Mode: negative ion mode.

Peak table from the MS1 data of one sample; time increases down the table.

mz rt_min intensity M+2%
177.848 9.59 7.1e0 -
163.842 9.59 3.0e0 -
272.791 9.62 6.1e0 -
128.929 9.62 6.1e0 -
113.929 9.62 5.1e0 -
150.901 9.62 4.1e0 -
145.932 9.65 1.4e1 -
135.904 9.65 9.1e0 -
146.939 9.66 1.8e1 -
125.929 9.66 1.5e1 -
183.019 9.66 1.3e1 -
118.997 9.66 7.1e0 -
216.868 9.66 5.1e0 -
208.831 9.66 4.1e0 -
178.981 9.67 1.2e1 -
199.852 9.67 1.0e1 -
144.918 9.67 8.1e0 -
378.773 9.67 6.1e0 -
160.841 9.67 1.7e1 -
172.835 9.67 1.4e1 -
113.930 9.67 5.1e0 -
206.973 9.68 1.3e1 -
125.926 9.68 1.2e1 -
199.799 9.68 4.1e0 -
117.930 9.69 3.0e1 -
134.896 9.69 1.5e1 -
160.895 9.70 6.1e0 -
197.813 9.71 1.1e1 -
168.841 9.71 1.0e1 -
339.199 9.71 1.0e1 -
344.862 9.71 5.1e0 -
179.842 9.71 4.9e0 -
307.867 9.71 3.0e0 -
195.811 9.72 1.5e1 -
141.870 9.72 1.2e1 -
112.994 9.72 6.9e0 -
205.845 9.72 6.3e0 -
159.868 9.73 8.8e0 -
101.937 9.73 6.1e0 -
125.929 9.74 1.6e1 -
